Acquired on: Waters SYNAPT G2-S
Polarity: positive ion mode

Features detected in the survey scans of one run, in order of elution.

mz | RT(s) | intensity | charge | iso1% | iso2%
134.0815 | 520 | 5.2e2 | - | - | -
195.1575 | 520 | 3.8e2 | - | - | -
453.2086 | 523 | 1.1e3 | - | - | -
218.0429 | 523 | 1.0e3 | - | - | -
457.2681 | 523 | 7.4e2 | - | - | -
429.0867 | 523 | 7.0e2 | - | - | -
262.1286 | 523 | 6.8e2 | - | - | -
252.1706 | 523 | 5.0e2 | - | - | -
381.1107 | 523 | 4.4e2 | - | - | -
309.1801 | 523 | 4.3e2 | - | - | -
409.1825 | 527 | 1.1e3 | - | - | -
162.9002 | 527 | 7.1e2 | - | - | -
514.6933 | 527 | 4.9e2 | - | - | -
585.2854 | 527 | 4.9e2 | - | - | -
409.2697 | 527 | 4.8e2 | - | - | -
229.0862 | 532 | 1.5e3 | - | - | -
692.5596 | 532 | 1.2e3 | - | - | -
289.1409 | 532 | 1.1e3 | - | - | -
255.0908 | 532 | 1.0e3 | - | - | -
609.5945 | 532 | 8.3e2 | - | - | -
470.7278 | 532 | 7.7e2 | - | - | -
594.6050 | 532 | 7.6e2 | - | - | -
236.0793 | 532 | 7.4e2 | - | - | -
582.5963 | 532 | 6.9e2 | - | - | -
492.6903 | 532 | 6.8e2 | - | - | -
414.7616 | 532 | 6.7e2 | - | - | -
714.6110 | 532 | 5.8e2 | - | - | -
481.1636 | 532 | 5.3e2 | - | - | -
374.7498 | 532 | 4.8e2 | - | - | -
514.6654 | 532 | 4.6e2 | - | - | -
615.2959 | 532 | 4.6e2 | - | - | -
630.6029 | 532 | 4.5e2 | - | - | -
571.2720 | 532 | 4.4e2 | - | - | -
794.5145 | 532 | 3.8e2 | - | - | -
752.5689 | 535 | 1.5e3 | - | - | -
554.6516 | 535 | 1.4e3 | - | - | -
468.7276 | 535 | 1.3e3 | - | - | -
606.6403 | 535 | 1.2e3 | - | - | -
654.6082 | 535 | 1.1e3 | - | - | -
730.5204 | 535 | 1.1e3 | - | - | -
456.6946 | 535 | 1.0e3 | - | - | -
347.1821 | 535 | 1.0e3 | - | - | -
136.9410 | 535 | 9.9e2 | - | - | -
298.8124 | 535 | 9.8e2 | - | - | -
646.5732 | 535 | 8.8e2 | - | - | -
628.5812 | 535 | 8.6e2 | - | - | -
446.6831 | 535 | 8.4e2 | - | - | -
521.6539 | 535 | 7.9e2 | - | - | -
608.6396 | 535 | 7.0e2 | - | - | -
222.8240 | 535 | 6.9e2 | - | - | -
688.5840 | 535 | 6.8e2 | - | - | -
790.5375 | 535 | 6.4e2 | - | - | -
526.6344 | 535 | 6.4e2 | - | - | -
828.4842 | 535 | 6.3e2 | - | - | -
221.0874 | 535 | 6.2e2 | - | - | -
610.6010 | 535 | 6.2e2 | - | - | -
712.5469 | 535 | 6.1e2 | - | - | -
156.0420 | 535 | 6.0e2 | - | - | -
614.6541 | 535 | 6.0e2 | - | - | -
716.6068 | 535 | 5.5e2 | - | - | -
710.5463 | 535 | 5.1e2 | - | - | -
125.0169 | 535 | 5.1e2 | - | - | -
816.5631 | 535 | 4.9e2 | - | - | -
784.4883 | 535 | 3.9e2 | - | - | -
494.6914 | 535 | 3.8e2 | - | - | -
722.5689 | 535 | 3.7e2 | - | - | -
804.6731 | 535 | 3.2e2 | - | - | -
354.7787 | 540 | 1.3e3 | - | - | -
550.6333 | 540 | 1.2e3 | 1 | 54 | -
528.6269 | 540 | 1.1e3 | - | - | -
790.5181 | 540 | 1.1e3 | - | - | -
692.5713 | 540 | 1.1e3 | - | - | -
754.5642 | 540 | 1.1e3 | - | - | -
512.6584 | 540 | 9.7e2 | - | - | -
444.6837 | 540 | 9.3e2 | - | - | -
438.7228 | 540 | 8.1e2 | - | - | -
395.1668 | 540 | 8.0e2 | - | - | -
648.5734 | 540 | 7.9e2 | - | - | -
728.5219 | 540 | 7.9e2 | - | - | -
574.6330 | 540 | 7.8e2 | - | - | -
330.8190 | 540 | 7.8e2 | 3 | 46 | -
396.7896 | 540 | 7.4e2 | - | - | -
666.5378 | 540 | 6.8e2 | - | - | -
631.1108 | 540 | 6.4e2 | - | - | -
497.2351 | 540 | 5.9e2 | - | - | -
356.7760 | 540 | 5.8e2 | - | - | -
527.2463 | 540 | 5.3e2 | - | - | -
372.8284 | 540 | 5.0e2 | - | - | -
802.2444 | 540 | 4.2e2 | - | - | -
439.1905 | 544 | 8.8e2 | - | - | -
453.2048 | 544 | 6.2e2 | - | - | -
146.0816 | 544 | 5.4e2 | - | - | -
388.3918 | 544 | 4.7e2 | - | - | -
335.1085 | 544 | 4.6e2 | - | - | -
573.6288 | 544 | 4.3e2 | - | - | -
390.7162 | 544 | 3.5e2 | - | - | -
483.2192 | 548 | 6.8e2 | - | - | -
509.3595 | 548 | 6.1e2 | - | - | -
271.2012 | 548 | 4.8e2 | - | - | -
176.1077 | 548 | 4.4e2 | - | - | -
269.1166 | 552 | 1.4e3 | - | - | -
166.1079 | 552 | 1.2e3 | - | - | -
134.1179 | 552 | 1.1e3 | - | - | -
101.0716 | 552 | 9.5e2 | - | - | -
344.2076 | 552 | 5.8e2 | - | - | -
285.3342 | 552 | 5.8e2 | - | - | -
351.1399 | 552 | 5.7e2 | - | - | -
152.1072 | 552 | 5.6e2 | - | - | -
800.2360 | 552 | 5.3e2 | - | - | -
533.3413 | 552 | 5.1e2 | - | - | -
111.0923 | 552 | 4.6e2 | - | - | -
477.3027 | 552 | 3.0e2 | - | - | -
146.0935 | 555 | 6.4e2 | - | - | -
237.1959 | 555 | 6.1e2 | - | - | -
138.0553 | 555 | 5.5e2 | - | - | -
489.3175 | 555 | 5.5e2 | - | - | -
195.1855 | 555 | 5.3e2 | - | - | -
199.1810 | 555 | 5.2e2 | - | - | -
228.1029 | 555 | 3.4e2 | - | - | -
351.0990 | 560 | 1.3e3 | - | - | -
226.1437 | 560 | 1.1e3 | - | - | -
381.2499 | 560 | 1.0e3 | - | - | -
416.0363 | 560 | 1.0e3 | - | - | -
326.9642 | 560 | 7.6e2 | - | - | -
139.0508 | 560 | 6.8e2 | - | - | -
125.0718 | 560 | 6.8e2 | - | - | -
168.1016 | 560 | 6.8e2 | - | - | -
110.0718 | 560 | 6.3e2 | - | - | -
417.0359 | 560 | 5.5e2 | - | - | -
232.8100 | 560 | 4.8e2 | - | - | -
231.2517 | 560 | 4.7e2 | - | - | -
701.4107 | 560 | 4.7e2 | - | - | -
242.2831 | 560 | 4.3e2 | - | - | -
369.3825 | 560 | 4.2e2 | - | - | -
504.1076 | 560 | 3.7e2 | - | - | -
222.1693 | 560 | 2.9e2 | - | - | -
429.2388 | 564 | 1.5e3 | - | - | -
126.0923 | 564 | 1.4e3 | - | - | -
514.5400 | 564 | 8.3e2 | - | - | -
195.1210 | 564 | 8.2e2 | - | - | -
208.1333 | 564 | 7.0e2 | - | - | -
114.0921 | 564 | 5.7e2 | - | - | -
252.1699 | 564 | 5.6e2 | - | - | -
230.1386 | 564 | 5.2e2 | - | - | -
215.1385 | 564 | 5.1e2 | - | - | -
348.1559 | 564 | 5.1e2 | - | - | -
489.0530 | 564 | 2.9e2 | - | - | -
173.1289 | 568 | 1.3e3 | - | - | -
297.0222 | 568 | 1.1e3 | - | - | -
138.0917 | 568 | 8.9e2 | - | - | -
103.9561 | 568 | 7.7e2 | - | - | -
294.2057 | 568 | 7.6e2 | - | - | -
515.5380 | 568 | 5.1e2 | - | - | -
163.0755 | 568 | 5.0e2 | - | - | -
280.1898 | 568 | 4.8e2 | - | - | -
170.1299 | 568 | 4.7e2 | - | - | -
476.3055 | 568 | 4.5e2 | - | - | -
431.1396 | 572 | 8.7e2 | - | - | -
165.9669 | 572 | 7.9e2 | - | - | -
800.2549 | 572 | 7.1e2 | - | - | -
664.4612 | 572 | 4.6e2 | - | - | -
327.0755 | 572 | 4.3e2 | - | - | -
162.4069 | 577 | 1.4e3 | - | - | -
162.3029 | 577 | 1.3e3 | - | - | -
486.5017 | 577 | 8.1e2 | - | - | -
162.3783 | 580 | 1.5e3 | - | - | -
162.4899 | 580 | 9.0e2 | - | - | -
507.0501 | 580 | 8.7e2 | - | - | -
354.2837 | 580 | 7.3e2 | - | - | -
512.4120 | 580 | 3.9e2 | - | - | -
162.5052 | 584 | 1.4e3 | - | - | -
162.2572 | 584 | 1.3e3 | - | - | -
162.3954 | 584 | 1.1e3 | - | - | -
264.1257 | 584 | 9.4e2 | - | - | -
162.0341 | 584 | 6.8e2 | - | - | -
371.2280 | 584 | 6.7e2 | - | - | -
207.9880 | 584 | 5.2e2 | - | - | -
203.1388 | 584 | 4.9e2 | - | - | -
114.0670 | 588 | 1.5e3 | - | - | -
537.1647 | 588 | 7.5e2 | - | - | -
371.0622 | 588 | 5.3e2 | - | - | -
400.9848 | 588 | 3.7e2 | - | - | -
762.2038 | 592 | 1.3e3 | 1 | 51 | -
144.0663 | 592 | 5.2e2 | - | - | -
109.0765 | 592 | 5.0e2 | - | - | -
343.9908 | 592 | 4.9e2 | - | - | -
219.1870 | 592 | 4.9e2 | - | - | -
368.4237 | 592 | 4.8e2 | - | - | -
297.0457 | 592 | 3.7e2 | - | - | -
115.0515 | 592 | 3.4e2 | - | - | -
331.2094 | 592 | 2.9e2 | - | - | -
297.0216 | 597 | 1.2e3 | - | - | -
207.0322 | 597 | 9.7e2 | - | - | -
280.1746 | 597 | 5.7e2 | - | - | -
763.2256 | 597 | 4.9e2 | - | - | -
317.1739 | 597 | 4.9e2 | - | - | -
445.2624 | 597 | 4.3e2 | - | - | -
375.0975 | 600 | 1.4e3 | - | - | -
333.0855 | 600 | 8.0e2 | - | - | -
184.0910 | 600 | 6.1e2 | - | - | -
477.2954 | 600 | 5.8e2 | - | - | -
468.3865 | 600 | 5.8e2 | - | - | -
222.1329 | 600 | 5.5e2 | - | - | -
283.1718 | 600 | 5.3e2 | - | - | -
446.1344 | 600 | 5.2e2 | - | - | -
177.1124 | 600 | 5.1e2 | - | - | -
664.4567 | 600 | 4.1e2 | - | - | -
538.1566 | 600 | 4.0e2 | - | - | -
600.4666 | 600 | 3.7e2 | - | - | -
388.2546 | 600 | 3.6e2 | - | - | -
271.2016 | 600 | 3.6e2 | - | - | -
266.1595 | 600 | 3.5e2 | - | - | -
105.0337 | 600 | 3.2e2 | - | - | -
224.9865 | 605 | 1.3e3 | - | - | -
104.0707 | 605 | 7.9e2 | - | - | -
237.1965 | 605 | 7.3e2 | - | - | -
209.0117 | 605 | 7.0e2 | - | - | -
236.1634 | 605 | 4.9e2 | - | - | -
309.1772 | 605 | 4.4e2 | - | - | -
608.3821 | 605 | 3.5e2 | - | - | -
313.1835 | 605 | 3.2e2 | - | - | -
128.0820 | 608 | 1.3e3 | - | - | -
838.2333 | 608 | 6.8e2 | - | - | -
296.2954 | 608 | 5.8e2 | - | - | -
380.1532 | 608 | 5.3e2 | - | - | -
234.1844 | 608 | 4.6e2 | - | - | -
451.3618 | 608 | 4.1e2 | - | - | -
380.2925 | 608 | 2.8e2 | - | - | -
173.1292 | 612 | 1.4e3 | - | - | -
274.1866 | 612 | 1.4e3 | - | - | -
237.1586 | 612 | 6.9e2 | - | - | -
111.0561 | 612 | 6.8e2 | - | - | -
230.1384 | 612 | 6.1e2 | - | - | -
459.2817 | 612 | 5.7e2 | - | - | -
324.3254 | 612 | 5.6e2 | - | - | -
175.1332 | 612 | 5.4e2 | - | - | -
225.1462 | 612 | 5.2e2 | - | - | -
200.1285 | 612 | 5.0e2 | - | - | -
242.2840 | 612 | 4.6e2 | - | - | -
252.1963 | 612 | 4.1e2 | - | - | -
432.2795 | 612 | 4.1e2 | - | - | -
237.2335 | 612 | 2.7e2 | - | - | -
253.1900 | 612 | 2.7e2 | - | - | -
763.2142 | 617 | 1.3e3 | - | - | -
177.0034 | 617 | 9.9e2 | - | - | -
144.0480 | 617 | 7.0e2 | - | - | -
139.0503 | 617 | 6.7e2 | - | - | -
296.1700 | 617 | 6.3e2 | - | - | -
280.0960 | 617 | 6.3e2 | - | - | -
799.2355 | 617 | 5.9e2 | - | - | -
371.3265 | 617 | 5.3e2 | - | - | -
111.0681 | 617 | 5.0e2 | - | - | -
351.0992 | 617 | 4.9e2 | - | - | -
201.1252 | 617 | 4.6e2 | - | - | -
325.2110 | 617 | 4.2e2 | - | - | -
286.3099 | 617 | 2.8e2 | - | - | -
721.5010 | 620 | 1.5e3 | - | - | -
170.9779 | 620 | 1.3e3 | - | - | -
216.0153 | 620 | 1.3e3 | - | - | -
138.9521 | 620 | 1.1e3 | - | - | -
180.9982 | 620 | 1.0e3 | - | - | -
326.9660 | 620 | 8.7e2 | - | - | -
283.0475 | 620 | 7.9e2 | - | - | -
116.0710 | 620 | 7.5e2 | - | - | -
138.0921 | 620 | 7.1e2 | - | - | -
140.9670 | 620 | 7.0e2 | - | - | -
328.2074 | 620 | 5.9e2 | - | - | -
556.4406 | 620 | 5.6e2 | - | - | -
417.0439 | 620 | 5.5e2 | - | - | -
155.9784 | 620 | 5.2e2 | - | - | -
248.1480 | 620 | 4.6e2 | - | - | -
227.1827 | 620 | 4.5e2 | - | - | -
307.2018 | 620 | 4.4e2 | - | - | -
166.1584 | 620 | 4.4e2 | - | - | -
184.9929 | 620 | 4.3e2 | - | - | -
173.9896 | 620 | 4.3e2 | - | - | -
415.2526 | 620 | 4.3e2 | - | - | -
837.2290 | 625 | 1.4e3 | - | - | -
162.9886 | 625 | 9.6e2 | - | - | -
210.1858 | 625 | 5.5e2 | - | - | -
538.1641 | 625 | 5.3e2 | - | - | -
105.9544 | 625 | 5.1e2 | - | - | -
752.2306 | 625 | 4.7e2 | - | - | -
177.1286 | 625 | 4.2e2 | - | - | -
225.1601 | 625 | 4.1e2 | - | - | -
223.0643 | 625 | 3.6e2 | - | - | -
145.0979 | 629 | 1.4e3 | - | - | -
200.0402 | 629 | 1.0e3 | - | - | -
231.0850 | 629 | 7.9e2 | - | - | -
322.2114 | 629 | 7.0e2 | - | - | -
159.1134 | 629 | 6.7e2 | - | - | -
348.3226 | 629 | 5.7e2 | - | - | -
195.1128 | 629 | 5.6e2 | - | - | -
250.1798 | 629 | 3.1e2 | - | - | -
127.0735 | 633 | 7.6e2 | - | - | -
417.0318 | 633 | 5.5e2 | - | - | -
235.9121 | 633 | 4.1e2 | - | - | -
290.8841 | 637 | 9.1e2 | - | - | -
316.9203 | 637 | 8.4e2 | - | - | -
763.2236 | 637 | 8.2e2 | - | - | -
159.0769 | 637 | 8.1e2 | - | - | -
384.0648 | 640 | 9.7e2 | - | - | -
359.2393 | 640 | 7.2e2 | - | - | -
221.0839 | 640 | 6.9e2 | - | - | -
324.9865 | 640 | 5.7e2 | - | - | -
349.1822 | 640 | 5.2e2 | - | - | -
280.1884 | 640 | 4.9e2 | - | - | -
367.1968 | 640 | 4.7e2 | - | - | -
331.2075 | 645 | 1.4e3 | - | - | -
305.0843 | 645 | 1.2e3 | - | - | -
203.1388 | 645 | 1.1e3 | - | - | -
290.1793 | 645 | 1.0e3 | - | - | -
271.0808 | 645 | 9.9e2 | - | - | -
800.2451 | 645 | 7.2e2 | - | - | -
365.2780 | 645 | 6.8e2 | - | - | -
335.1659 | 645 | 6.2e2 | - | - | -
162.0761 | 649 | 1.5e3 | - | - | -
283.0186 | 649 | 1.5e3 | - | - | -
261.0362 | 649 | 7.3e2 | - | - | -
280.1909 | 649 | 7.1e2 | - | - | -
423.2170 | 649 | 6.5e2 | - | - | -
332.1820 | 649 | 6.0e2 | - | - | -
218.1075 | 649 | 5.2e2 | - | - | -
178.1213 | 649 | 3.4e2 | - | - | -
359.1232 | 654 | 1.5e3 | - | - | -
261.1305 | 654 | 1.4e3 | - | - | -
320.1696 | 654 | 1.2e3 | - | - | -
335.1246 | 654 | 9.2e2 | - | - | -
751.2338 | 654 | 9.2e2 | - | - | -
305.1547 | 654 | 8.2e2 | - | - | -
229.1194 | 654 | 6.9e2 | - | - | -
467.2433 | 654 | 6.3e2 | - | - | -
149.0598 | 654 | 5.0e2 | - | - | -
385.2918 | 654 | 4.3e2 | - | - | -
275.1054 | 654 | 4.2e2 | - | - | -
413.2648 | 657 | 1.4e3 | 1 | 24 | -
209.1648 | 657 | 1.1e3 | - | - | -
203.0523 | 657 | 1.1e3 | - | - | -
379.1934 | 657 | 7.8e2 | - | - | -
429.3185 | 657 | 7.4e2 | - | - | -
250.1277 | 657 | 6.3e2 | - | - | -
416.0380 | 657 | 5.8e2 | - | - | -
477.3001 | 657 | 5.2e2 | - | - | -
402.0704 | 657 | 4.9e2 | - | - | -
292.1908 | 657 | 4.7e2 | - | - | -
340.1958 | 662 | 6.9e2 | - | - | -
307.1994 | 662 | 5.7e2 | - | - | -
337.1053 | 662 | 4.4e2 | - | - | -
357.0113 | 662 | 3.7e2 | - | - | -
310.1483 | 665 | 9.8e2 | - | - | -
173.0786 | 665 | 7.9e2 | - | - | -
752.2306 | 665 | 7.2e2 | - | - | -
309.1843 | 665 | 6.2e2 | - | - | -
371.0997 | 665 | 5.8e2 | - | - | -
233.1627 | 665 | 5.1e2 | - | - | -
252.1942 | 665 | 4.9e2 | - | - | -
340.1593 | 669 | 1.1e3 | - | - | -
763.2204 | 669 | 9.4e2 | - | - | -
512.4134 | 669 | 7.0e2 | - | - | -
268.9781 | 669 | 5.8e2 | - | - | -
400.9836 | 669 | 4.9e2 | - | - | -
144.1025 | 669 | 4.0e2 | - | - | -
298.0955 | 674 | 1.4e3 | - | - | -
283.1741 | 674 | 8.9e2 | - | - | -
195.1125 | 674 | 6.6e2 | - | - | -
248.1618 | 674 | 6.3e2 | - | - | -
506.2748 | 674 | 5.4e2 | - | - | -
261.1295 | 674 | 5.4e2 | - | - | -
153.8605 | 674 | 5.1e2 | - | - | -
125.1079 | 674 | 4.8e2 | - | - | -
251.0465 | 674 | 4.6e2 | - | - | -
286.3096 | 674 | 4.3e2 | - | - | -
361.0236 | 674 | 3.6e2 | - | - | -
175.1187 | 674 | 3.1e2 | - | - | -
380.1294 | 677 | 1.2e3 | - | - | -
105.9544 | 677 | 9.8e2 | - | - | -
751.2280 | 677 | 8.9e2 | - | - | -
503.1054 | 677 | 7.6e2 | - | - | -
838.2374 | 677 | 6.6e2 | - | - | -
179.1185 | 677 | 3.8e2 | - | - | -
430.1582 | 677 | 3.8e2 | - | - | -
520.3295 | 677 | 3.7e2 | - | - | -
177.1275 | 677 | 3.5e2 | - | - | -
231.2502 | 677 | 3.4e2 | - | - | -
266.1225 | 682 | 1.3e3 | - | - | -
287.1621 | 682 | 7.7e2 | - | - | -
206.1389 | 682 | 7.2e2 | - | - | -
178.1438 | 682 | 7.0e2 | - | - | -
586.1738 | 682 | 5.0e2 | - | - | -
325.2109 | 682 | 4.2e2 | - | - | -
225.1965 | 682 | 4.0e2 | - | - | -
365.2735 | 682 | 4.0e2 | - | - | -
315.1755 | 682 | 3.9e2 | - | - | -
152.0718 | 682 | 3.2e2 | - | - | -
160.9017 | 686 | 1.2e3 | - | - | -
407.2287 | 686 | 6.3e2 | - | - | -
216.9272 | 686 | 6.2e2 | - | - | -
199.1805 | 686 | 5.2e2 | - | - | -
238.1806 | 686 | 4.9e2 | - | - | -
324.9862 | 686 | 4.8e2 | - | - | -
